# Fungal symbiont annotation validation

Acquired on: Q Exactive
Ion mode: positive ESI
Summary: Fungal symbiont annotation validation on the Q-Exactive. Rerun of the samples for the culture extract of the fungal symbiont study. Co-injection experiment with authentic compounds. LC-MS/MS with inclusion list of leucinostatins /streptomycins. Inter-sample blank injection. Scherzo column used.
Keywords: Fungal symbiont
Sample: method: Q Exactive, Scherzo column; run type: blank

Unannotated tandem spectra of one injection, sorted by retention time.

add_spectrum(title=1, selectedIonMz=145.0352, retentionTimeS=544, ions=[(121.9662,999),(122.0192,500),(99.0441,141),(97.0076,77),(103.9555,71),(100.0757,39),(71.0495,36),(127.0388,35),(81.0145,26)])

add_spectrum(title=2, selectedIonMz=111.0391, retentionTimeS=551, ions=[(88.0043,999),(97.0095,430),(89.0018,67),(83.0492,31),(79.0180,25),(100.0108,23)])

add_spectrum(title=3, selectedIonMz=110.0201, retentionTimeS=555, ions=[(87.0041,999),(74.9979,185),(77.9990,101),(88.0044,87),(96.0093,78),(71.9404,73),(84.0031,63),(105.0033,58),(72.9375,53),(98.0136,52),(82.0653,51),(90.9478,50),(97.0097,44),(89.9511,27)])

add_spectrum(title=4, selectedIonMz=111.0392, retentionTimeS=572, ions=[(88.0043,999),(97.0095,462),(89.0019,59),(98.0072,38),(83.0493,36),(78.9989,30),(83.0605,21),(79.0180,21)])

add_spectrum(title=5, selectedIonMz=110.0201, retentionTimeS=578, ions=[(87.0041,999),(74.9978,116),(77.9989,105),(96.0092,71),(71.9405,55),(72.9373,48),(88.0044,45),(90.9476,43),(98.0133,38),(105.0032,35),(82.0653,31),(97.0097,30),(84.0030,25)])

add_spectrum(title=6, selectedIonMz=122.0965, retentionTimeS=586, ions=[(79.0180,999),(88.0232,310),(70.0128,274),(122.0964,158)])

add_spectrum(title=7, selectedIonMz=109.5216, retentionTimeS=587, ions=[(87.0041,999),(77.9989,138),(81.0336,89),(96.0092,76),(74.9978,75),(86.0065,55),(90.9478,49),(81.0701,45),(72.9374,38),(71.9405,36),(98.0136,32),(79.0545,31),(82.0652,27)])

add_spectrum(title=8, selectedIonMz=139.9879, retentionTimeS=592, ions=[(116.9719,999),(74.0967,946),(114.0889,111),(139.9885,49),(98.9613,49),(98.9842,48)])

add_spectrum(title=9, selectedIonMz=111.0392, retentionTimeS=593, ions=[(88.0043,999),(97.0095,458),(87.0041,57),(89.0018,43),(83.0494,32),(106.0148,29),(98.0069,21)])

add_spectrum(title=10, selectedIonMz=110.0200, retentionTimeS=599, ions=[(87.0041,999),(77.9989,129),(96.0093,79),(90.9477,45),(72.9374,40),(74.9979,34),(88.0043,20)])

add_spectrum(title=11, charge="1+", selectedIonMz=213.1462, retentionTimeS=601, ions=[(213.1454,999),(168.1019,176),(88.0757,154),(177.1285,62)])

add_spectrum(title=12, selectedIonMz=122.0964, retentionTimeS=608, ions=[(79.0180,999),(88.0232,316),(70.0129,276),(122.0964,197)])

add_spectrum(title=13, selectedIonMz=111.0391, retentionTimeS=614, ions=[(88.0043,999),(97.0095,481),(87.0041,141),(89.0019,66),(83.0493,37),(78.9990,31),(100.0109,27)])

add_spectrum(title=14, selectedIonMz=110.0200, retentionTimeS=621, ions=[(87.0041,999),(77.9989,148),(96.0093,68),(72.9373,42),(90.9477,40)])

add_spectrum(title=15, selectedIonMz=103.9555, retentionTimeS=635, ions=[(87.0998,999),(86.0966,416),(81.0144,412),(90.0197,158),(72.0093,113),(103.9554,69)])

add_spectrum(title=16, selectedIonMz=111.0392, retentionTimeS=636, ions=[(88.0043,999),(97.0096,453),(87.0042,166),(89.0018,55),(83.0493,37),(98.0074,23)])

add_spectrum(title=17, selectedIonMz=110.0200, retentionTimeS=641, ions=[(87.0041,999),(77.9989,149),(96.0093,79),(72.9373,45),(90.9477,44),(74.9978,28)])

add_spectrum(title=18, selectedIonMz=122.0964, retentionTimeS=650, ions=[(79.0180,999),(88.0232,326),(122.0964,286),(70.0129,253)])

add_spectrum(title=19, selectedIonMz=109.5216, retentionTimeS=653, ions=[(87.0041,999),(77.9990,143),(96.0093,64),(86.0065,55),(90.9477,43),(72.9374,37),(74.9978,26)])

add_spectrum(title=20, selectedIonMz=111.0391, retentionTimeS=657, ions=[(88.0043,999),(97.0096,480),(87.0042,128),(89.0019,46),(83.0493,37),(98.0073,28),(78.9989,25),(106.0143,22)])

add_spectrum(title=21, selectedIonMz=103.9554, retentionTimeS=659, ions=[(87.0998,999),(86.0965,491),(81.0145,451),(90.0196,170),(72.0094,126),(83.0190,54)])

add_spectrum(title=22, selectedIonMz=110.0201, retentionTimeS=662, ions=[(87.0041,999),(77.9989,148),(96.0093,77),(90.9477,46),(72.9374,40),(74.9978,22)])

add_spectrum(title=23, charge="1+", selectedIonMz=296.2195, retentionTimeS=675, ions=[(296.2198,999),(251.1352,114),(86.0966,102),(274.1643,78),(96.9952,65),(232.9277,60)])

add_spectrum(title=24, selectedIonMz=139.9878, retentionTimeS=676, ions=[(116.9719,999),(74.0967,801),(114.0891,85),(98.9840,82),(98.9613,62),(139.9877,50)])

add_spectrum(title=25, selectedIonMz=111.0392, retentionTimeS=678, ions=[(88.0043,999),(97.0096,510),(87.0041,99),(83.0493,43),(89.0020,40),(98.0072,35),(83.0603,27),(100.0111,26),(78.9989,21),(93.0700,20)])

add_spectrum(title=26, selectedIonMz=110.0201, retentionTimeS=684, ions=[(87.0041,999),(77.9990,122),(96.0093,76),(90.9477,47),(72.9373,43),(74.9979,34)])

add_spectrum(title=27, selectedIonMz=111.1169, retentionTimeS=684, ions=[(88.0043,999),(97.0095,479),(87.0041,140),(89.0019,131),(98.0072,51),(83.0494,49),(106.0146,27),(100.0114,23),(77.9990,21)])

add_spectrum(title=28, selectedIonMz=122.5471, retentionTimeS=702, ions=[(79.0180,999),(88.0232,367),(70.0129,270),(81.0700,34)])

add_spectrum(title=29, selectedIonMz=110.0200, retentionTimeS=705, ions=[(87.0041,999),(77.9989,130),(96.0093,78),(72.9373,45),(90.9477,44),(74.9978,37)])

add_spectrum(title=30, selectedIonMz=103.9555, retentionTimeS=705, ions=[(87.0998,999),(86.0966,389),(81.0144,121)])

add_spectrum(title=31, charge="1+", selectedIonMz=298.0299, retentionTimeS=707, ions=[(210.0502,999),(282.8437,60),(95.0856,55)])

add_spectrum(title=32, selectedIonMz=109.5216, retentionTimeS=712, ions=[(87.0041,999),(77.9989,137),(96.0093,80),(86.0064,63),(72.9374,41),(74.9979,38),(90.9477,37),(81.0338,22)])

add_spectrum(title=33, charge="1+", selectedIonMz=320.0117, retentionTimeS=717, ions=[(250.0425,999),(208.0339,514),(276.0217,190),(71.8962,56),(244.8951,52),(181.8909,47)])

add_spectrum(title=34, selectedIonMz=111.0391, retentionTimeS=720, ions=[(88.0043,999),(97.0095,441),(87.0041,127),(89.0020,55),(83.0491,45),(100.0114,28),(106.0147,25),(93.0700,25),(98.0072,20)])

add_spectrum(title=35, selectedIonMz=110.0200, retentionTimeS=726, ions=[(87.0041,999),(77.9989,134),(96.0093,83),(90.9476,40),(72.9373,40),(74.9979,28)])

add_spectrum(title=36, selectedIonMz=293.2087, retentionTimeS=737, ions=[(293.2087,999),(275.1277,69),(109.1009,57),(72.9570,51)])

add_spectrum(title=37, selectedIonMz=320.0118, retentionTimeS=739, ions=[(250.0427,999),(208.0347,615),(276.0220,219),(196.0674,63),(94.1091,54)])

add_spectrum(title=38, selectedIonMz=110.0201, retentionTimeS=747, ions=[(87.0041,999),(77.9989,153),(96.0093,70),(90.9478,50),(72.9373,39),(74.9979,24)])

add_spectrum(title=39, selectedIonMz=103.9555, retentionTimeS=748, ions=[(87.0998,999),(86.0965,304),(81.0139,39),(86.9335,34),(73.0085,32)])

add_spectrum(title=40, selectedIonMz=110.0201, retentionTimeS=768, ions=[(87.0041,999),(77.9989,139),(96.0093,80),(90.9477,48),(72.9373,38),(74.9977,21)])

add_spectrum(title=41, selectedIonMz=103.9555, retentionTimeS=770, ions=[(87.0998,999),(86.0965,425),(103.9557,49),(80.9395,45)])

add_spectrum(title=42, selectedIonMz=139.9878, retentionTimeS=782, ions=[(74.0967,999),(116.9719,820),(98.9843,114),(114.0889,103),(139.9879,59),(98.9616,50)])

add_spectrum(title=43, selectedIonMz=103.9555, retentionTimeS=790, ions=[(87.0997,999),(86.0965,431),(80.9398,65),(103.9554,51),(98.9502,48),(96.9420,37),(79.9520,32)])

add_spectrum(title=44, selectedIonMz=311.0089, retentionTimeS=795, ions=[(175.0342,999),(96.9950,77),(266.1367,44),(288.1607,41),(237.1091,40),(158.9956,32),(121.1009,30),(179.0698,27),(122.0515,24)])

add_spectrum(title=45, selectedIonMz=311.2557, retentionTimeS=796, ions=[(175.0342,999),(311.2557,438),(237.1093,45),(123.0418,41),(257.9231,30),(97.1012,26),(110.8912,23)])

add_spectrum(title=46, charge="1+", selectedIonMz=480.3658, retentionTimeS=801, ions=[(480.3660,999),(292.2241,165),(435.2058,52)])

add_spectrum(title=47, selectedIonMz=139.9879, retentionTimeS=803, ions=[(74.0967,999),(116.9719,698),(98.9839,104),(114.0890,84),(139.9875,37),(83.0491,26),(98.9614,24)])

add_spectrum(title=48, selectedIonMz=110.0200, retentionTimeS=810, ions=[(87.0041,999),(77.9989,129),(96.0092,88),(72.9373,52),(90.9477,38)])

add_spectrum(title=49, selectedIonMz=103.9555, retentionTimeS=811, ions=[(87.0998,999),(86.0966,427),(103.9557,96),(91.8640,61),(98.9503,55),(80.9397,48)])

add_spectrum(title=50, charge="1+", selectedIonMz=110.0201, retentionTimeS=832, ions=[(87.0042,999),(77.9989,112),(96.0094,73),(90.9478,39),(72.9375,39),(93.0448,23)])

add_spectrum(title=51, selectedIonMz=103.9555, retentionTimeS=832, ions=[(87.0999,999),(86.0966,503),(91.8657,191),(103.9560,136),(84.1175,103)])
